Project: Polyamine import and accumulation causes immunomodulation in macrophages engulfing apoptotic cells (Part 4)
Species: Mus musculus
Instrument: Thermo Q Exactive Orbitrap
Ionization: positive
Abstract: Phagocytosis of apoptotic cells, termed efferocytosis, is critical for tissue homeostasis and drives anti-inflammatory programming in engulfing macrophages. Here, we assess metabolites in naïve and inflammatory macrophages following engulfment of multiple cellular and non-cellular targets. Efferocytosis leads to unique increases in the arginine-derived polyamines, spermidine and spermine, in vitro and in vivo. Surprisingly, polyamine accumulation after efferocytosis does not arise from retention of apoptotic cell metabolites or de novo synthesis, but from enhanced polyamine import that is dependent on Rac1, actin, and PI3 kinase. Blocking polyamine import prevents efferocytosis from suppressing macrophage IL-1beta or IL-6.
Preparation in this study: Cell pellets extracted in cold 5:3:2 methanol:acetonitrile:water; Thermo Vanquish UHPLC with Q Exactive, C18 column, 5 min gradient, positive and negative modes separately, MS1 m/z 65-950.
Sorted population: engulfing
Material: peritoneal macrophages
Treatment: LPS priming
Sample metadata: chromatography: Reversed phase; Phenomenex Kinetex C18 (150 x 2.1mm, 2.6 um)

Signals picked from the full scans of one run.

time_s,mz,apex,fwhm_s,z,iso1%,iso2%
28,191.001,4.3e4,3,-,-,-
28,136.087,4.1e4,3,-,-,-
28,129.054,4.2e4,3,-,-,-
28,71.061,3.9e4,6,-,-,-
28,178.086,4.2e4,4,-,-,-
29,211.131,4.5e4,3,-,-,-
29,86.024,4.4e4,4,-,-,-
29,155.987,3.8e4,2,-,-,-
29,85.060,4.4e4,7,-,-,-
29,101.097,3.7e4,3,-,-,-
30,128.118,4.3e4,5,-,-,-
30,153.077,4.2e4,2,-,-,-
30,85.051,4.4e4,3,-,-,-
30,81.521,1.4e6,6,-,-,-
31,146.981,6.1e4,5,-,-,-
31,159.076,4.6e4,4,-,-,-
31,126.956,3.7e4,5,-,-,-
31,129.054,5.0e4,4,-,-,-
31,188.978,4.5e4,2,-,-,-
31,159.065,3.7e4,3,-,-,-
32,83.063,1.2e5,6,-,-,-
32,187.959,3.5e4,2,-,-,-
32,112.520,6.2e4,5,-,-,-
33,138.480,8.5e4,4,-,-,-
33,186.112,4.3e4,8,-,-,-
33,142.967,4.1e4,2,-,-,-
33,171.034,4.1e4,5,-,-,-
33,135.945,3.6e4,2,-,-,-
34,307.652,1.4e5,3,-,-,-
34,183.985,1.4e5,3,-,-,-
34,118.033,9.2e4,2,-,-,-
34,99.014,1.6e6,2,-,-,-
34,94.546,6.1e5,1,-,-,-
34,170.985,5.4e5,3,-,-,-
34,103.510,2.0e5,3,-,-,-
34,90.009,1.8e5,2,-,-,-
34,79.520,1.5e5,1,-,-,-
34,250.972,1.5e5,2,-,-,-
34,109.524,1.3e5,2,-,-,-
34,155.987,1.1e5,2,-,-,-
34,133.927,8.4e4,3,-,-,-
34,218.984,7.8e4,3,-,-,-
35,180.990,1.3e6,2,-,-,-
35,107.031,1.2e6,2,-,-,-
35,111.969,1.1e6,2,-,-,-
35,152.995,9.5e5,2,-,-,-
35,77.999,8.6e5,2,-,-,-
35,84.960,7.2e5,3,-,-,-
35,271.916,6.5e5,2,-,-,-
35,99.013,5.6e5,2,-,-,-
35,95.524,5.5e5,2,-,-,-
35,129.979,5.4e5,2,-,-,-
35,139.963,5.3e5,2,-,-,-
35,192.979,3.8e5,2,-,-,-
35,312.942,3.8e5,2,-,-,-
35,68.994,3.8e5,2,-,-,-
35,114.964,3.6e5,2,-,-,-
35,149.940,3.5e5,2,-,-,-
35,87.005,3.4e5,2,-,-,-
35,91.025,3.4e5,3,-,-,-
35,101.528,3.4e5,3,-,-,-
35,196.016,3.2e5,2,-,-,-
35,104.529,3.1e5,3,-,-,-
35,72.938,3.1e5,2,-,-,-
35,152.110,2.9e5,3,-,-,-
35,82.023,2.8e5,3,-,-,-
35,107.529,2.8e5,2,-,-,-
35,224.011,2.7e5,2,-,-,-
35,218.033,2.6e5,2,-,-,-
35,287.888,2.6e5,2,-,-,-
35,155.990,2.6e5,2,-,-,-
35,99.011,2.5e5,2,-,-,-
35,104.524,2.2e5,2,-,-,-
35,212.011,1.9e5,2,-,-,-
35,96.961,1.8e5,2,-,-,-
35,88.510,1.7e5,2,-,-,-
35,328.914,1.6e5,2,-,-,-
35,120.015,1.5e5,2,-,-,-
35,142.959,1.5e5,2,-,-,-
35,113.007,1.4e5,2,-,-,-
35,107.518,1.4e5,1,-,-,-
35,201.018,1.3e5,2,-,-,-
35,163.491,1.1e5,2,-,-,-
35,100.932,1.1e5,2,-,-,-
35,177.979,1.0e5,2,-,-,-
35,86.518,1.0e5,2,-,-,-
35,302.913,9.0e4,2,-,-,-
35,174.994,8.4e4,4,-,-,-
35,224.996,8.4e4,2,-,-,-
35,118.943,8.4e4,2,-,-,-
35,184.003,8.3e4,2,-,-,-
35,117.028,8.1e4,2,-,-,-
35,122.547,1.4e6,4,-,-,-
35,177.007,9.3e5,3,-,-,-
35,168.016,8.2e5,3,-,-,-
35,235.000,6.2e5,2,-,-,-
35,185.023,6.1e5,4,-,-,-
35,102.533,5.3e5,3,-,-,-
35,116.037,4.8e5,3,-,-,-
35,200.995,4.3e5,2,-,-,-
